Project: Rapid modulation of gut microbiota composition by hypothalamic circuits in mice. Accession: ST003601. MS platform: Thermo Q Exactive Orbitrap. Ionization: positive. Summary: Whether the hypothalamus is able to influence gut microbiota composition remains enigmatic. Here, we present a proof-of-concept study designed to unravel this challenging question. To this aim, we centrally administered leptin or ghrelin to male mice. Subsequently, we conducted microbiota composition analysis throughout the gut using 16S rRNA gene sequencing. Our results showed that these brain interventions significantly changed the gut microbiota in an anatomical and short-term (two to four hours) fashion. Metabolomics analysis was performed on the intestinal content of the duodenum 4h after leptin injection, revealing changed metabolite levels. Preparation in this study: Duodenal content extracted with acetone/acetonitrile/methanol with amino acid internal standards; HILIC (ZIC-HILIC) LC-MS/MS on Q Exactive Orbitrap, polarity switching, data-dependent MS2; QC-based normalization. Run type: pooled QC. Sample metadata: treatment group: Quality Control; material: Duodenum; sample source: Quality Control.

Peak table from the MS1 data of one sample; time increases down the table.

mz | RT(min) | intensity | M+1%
302.196 | 6.49 | 5.1e5 | -
300.199 | 6.49 | 4.7e5 | -
470.384 | 6.49 | 3.9e5 | -
468.368 | 6.49 | 3.1e5 | -
412.269 | 6.49 | 2.4e5 | 15
237.123 | 6.49 | 1.5e5 | -
438.321 | 6.49 | 1.4e5 | -
258.170 | 6.49 | 1.3e5 | -
398.253 | 6.49 | 9.7e4 | -
516.338 | 6.49 | 7.2e4 | -
99.092 | 6.49 | 6.7e4 | -
131.081 | 6.49 | 4.5e4 | -
752.558 | 6.55 | 1.7e6 | 47
358.269 | 6.55 | 1.5e6 | 19
442.352 | 6.55 | 1.3e6 | 27
440.337 | 6.55 | 1.1e6 | 24
444.368 | 6.55 | 8.6e5 | 34
60.045 | 6.55 | 7.6e5 | -
790.537 | 6.55 | 5.4e5 | 62
780.588 | 6.55 | 3.4e5 | 48
274.183 | 6.55 | 2.6e5 | -
359.192 | 6.55 | 1.4e5 | -
547.340 | 6.55 | 1.0e5 | -
482.285 | 6.55 | 8.3e4 | -
734.510 | 6.55 | 5.6e4 | -
302.207 | 6.55 | 4.4e4 | -
342.227 | 6.55 | 4.2e4 | -
764.522 | 6.60 | 1.9e6 | 46
766.537 | 6.60 | 1.9e6 | 48
83.058 | 6.60 | 9.0e5 | -
83.079 | 6.60 | 2.1e5 | -
782.567 | 6.60 | 1.3e5 | -
806.603 | 6.60 | 8.0e4 | 46
377.324 | 6.60 | 3.8e4 | -
298.114 | 6.66 | 3.8e5 | -
414.321 | 6.66 | 1.2e5 | 30
316.222 | 6.66 | 8.8e4 | -
416.337 | 6.72 | 6.4e5 | 28
700.527 | 6.72 | 4.8e5 | -
160.133 | 6.72 | 4.4e5 | -
728.557 | 6.72 | 2.6e5 | -
796.584 | 6.72 | 1.9e5 | 44
782.603 | 6.72 | 1.7e5 | 51
412.306 | 6.72 | 1.3e5 | -
738.505 | 6.72 | 6.8e4 | -
100.076 | 6.77 | 1.1e6 | -
102.066 | 6.77 | 6.8e5 | 6
83.080 | 6.77 | 4.6e5 | -
170.081 | 6.77 | 1.8e5 | -
455.322 | 6.77 | 1.6e5 | -
702.541 | 6.77 | 1.1e5 | -
130.159 | 6.83 | 5.7e5 | -
730.537 | 6.83 | 2.4e5 | -
758.568 | 6.83 | 1.6e5 | -
92.002 | 6.83 | 1.3e5 | -
730.571 | 6.83 | 6.4e4 | -
60.045 | 6.88 | 1.0e6 | -
118.086 | 6.88 | 7.6e5 | -
772.583 | 6.88 | 6.0e5 | 49
384.274 | 6.88 | 4.5e5 | -
443.323 | 6.88 | 3.4e5 | -
386.290 | 6.88 | 2.6e5 | -
131.081 | 6.88 | 5.7e4 | -
279.170 | 6.93 | 1.4e6 | -
84.057 | 6.93 | 1.4e6 | 6
154.086 | 6.93 | 9.3e5 | -
102.066 | 6.93 | 7.1e5 | -
174.124 | 6.93 | 4.5e5 | -
533.292 | 6.93 | 3.2e5 | -
852.558 | 6.93 | 2.1e5 | -
83.054 | 6.93 | 1.9e5 | -
489.307 | 6.93 | 8.4e4 | -
244.154 | 6.93 | 7.4e4 | -
576.330 | 6.93 | 7.1e4 | -
538.279 | 6.93 | 3.9e4 | -
344.254 | 6.99 | 1.9e6 | 19
128.107 | 6.99 | 1.3e6 | -
462.266 | 6.99 | 9.4e5 | 27
533.283 | 6.99 | 4.0e5 | -
203.139 | 6.99 | 3.9e5 | -
533.656 | 6.99 | 8.8e4 | -
533.004 | 6.99 | 6.3e4 | -
536.325 | 7.04 | 8.0e5 | 19
344.206 | 7.04 | 6.5e5 | -
332.244 | 7.04 | 3.2e5 | -
133.330 | 7.04 | 2.4e5 | -
85.067 | 7.04 | 1.5e5 | -
92.003 | 7.04 | 1.3e5 | -
516.338 | 7.04 | 1.2e5 | -
226.658 | 7.04 | 8.0e4 | -
133.580 | 7.04 | 7.1e4 | -
129.073 | 7.04 | 5.1e4 | -
154.061 | 7.04 | 4.3e4 | -
480.277 | 7.09 | 1.8e6 | 33
151.061 | 7.09 | 1.6e6 | -
83.058 | 7.09 | 1.2e6 | -
531.310 | 7.09 | 1.2e6 | 32
83.039 | 7.09 | 4.5e5 | -
550.351 | 7.09 | 2.6e5 | -
342.238 | 7.15 | 1.5e6 | -
441.307 | 7.15 | 9.7e5 | 23
137.046 | 7.15 | 7.9e5 | -
475.291 | 7.15 | 6.1e5 | -
374.253 | 7.15 | 5.7e5 | -
187.123 | 7.15 | 5.7e5 | -
416.300 | 7.15 | 4.0e5 | -
83.041 | 7.15 | 3.9e5 | -
247.165 | 7.15 | 3.3e5 | -
70.065 | 7.15 | 3.0e5 | -
547.304 | 7.15 | 2.8e5 | -
288.191 | 7.15 | 1.7e5 | -
514.282 | 7.15 | 1.6e5 | -
473.278 | 7.15 | 1.2e5 | -
206.084 | 7.15 | 8.5e4 | -
167.118 | 7.15 | 7.5e4 | -
186.149 | 7.15 | 6.2e4 | -
378.238 | 7.20 | 1.6e6 | -
304.211 | 7.20 | 1.2e6 | -
118.123 | 7.20 | 1.1e6 | -
220.108 | 7.20 | 1.0e6 | -
549.320 | 7.20 | 9.7e5 | 28
174.149 | 7.20 | 4.7e5 | -
376.225 | 7.20 | 4.6e5 | 19
99.092 | 7.20 | 2.6e5 | -
342.191 | 7.20 | 2.5e5 | -
129.066 | 7.20 | 2.1e5 | -
173.092 | 7.20 | 2.1e5 | -
202.144 | 7.20 | 2.0e5 | -
84.044 | 7.20 | 1.6e5 | -
83.067 | 7.20 | 1.5e5 | -
213.159 | 7.20 | 1.2e5 | -
388.253 | 7.20 | 1.0e5 | -
206.048 | 7.20 | 7.2e4 | -
127.050 | 7.20 | 5.5e4 | -
182.154 | 7.20 | 5.2e4 | -
239.149 | 7.20 | 5.1e4 | -
401.275 | 7.20 | 4.6e4 | -
167.056 | 7.20 | 4.1e4 | -
235.111 | 7.26 | 1.1e6 | -
318.209 | 7.26 | 5.5e5 | -
230.138 | 7.26 | 4.5e5 | -
170.081 | 7.26 | 3.5e5 | -
120.081 | 7.26 | 3.4e5 | -
346.331 | 7.26 | 3.3e5 | -
187.108 | 7.26 | 2.7e5 | -
270.133 | 7.26 | 2.7e5 | -
410.210 | 7.26 | 2.3e5 | -
540.375 | 7.26 | 1.9e5 | -
194.117 | 7.26 | 1.8e5 | -
61.029 | 7.26 | 1.7e5 | -
100.112 | 7.26 | 1.2e5 | -
515.283 | 7.26 | 1.0e5 | -
432.280 | 7.26 | 9.5e4 | -
174.112 | 7.26 | 8.9e4 | -
226.118 | 7.26 | 6.9e4 | -
83.074 | 7.26 | 5.4e4 | -
84.058 | 7.31 | 1.3e6 | -
151.086 | 7.31 | 7.3e5 | -
152.070 | 7.31 | 6.5e5 | -
350.101 | 7.31 | 6.2e5 | 12
302.196 | 7.31 | 6.1e5 | -
429.307 | 7.31 | 5.6e5 | -
83.040 | 7.31 | 5.6e5 | -
812.543 | 7.31 | 5.0e5 | 56
219.136 | 7.31 | 4.9e5 | -
85.028 | 7.31 | 4.0e5 | -
85.084 | 7.31 | 4.0e5 | -
72.081 | 7.31 | 3.7e5 | -
159.065 | 7.31 | 3.5e5 | -
656.361 | 7.31 | 2.4e5 | -
413.275 | 7.31 | 2.0e5 | -
288.180 | 7.31 | 1.6e5 | -
461.278 | 7.31 | 1.6e5 | -
528.375 | 7.31 | 1.4e5 | -
400.218 | 7.31 | 1.2e5 | -
83.050 | 7.31 | 1.2e5 | -
344.227 | 7.31 | 1.2e5 | -
169.133 | 7.31 | 1.0e5 | -
228.196 | 7.31 | 8.8e4 | -
440.294 | 7.31 | 7.7e4 | -
140.070 | 7.31 | 7.2e4 | -
115.063 | 7.31 | 5.6e4 | -
224.128 | 7.31 | 5.4e4 | -
97.076 | 7.31 | 3.8e4 | -
102.091 | 7.36 | 1.8e6 | -
86.096 | 7.36 | 1.5e6 | -
130.050 | 7.36 | 5.3e5 | -
148.097 | 7.36 | 2.9e5 | -
101.079 | 7.36 | 2.2e5 | -
136.076 | 7.36 | 1.5e5 | -
170.092 | 7.36 | 1.1e5 | -
181.097 | 7.36 | 8.3e4 | -
131.533 | 7.36 | 7.7e4 | -
126.066 | 7.36 | 7.1e4 | -
171.076 | 7.36 | 6.9e4 | -
91.058 | 7.36 | 4.5e4 | -
497.133 | 7.42 | 1.5e6 | 27
258.108 | 7.42 | 9.9e5 | -
514.160 | 7.42 | 8.6e5 | 28
788.543 | 7.42 | 8.0e5 | -
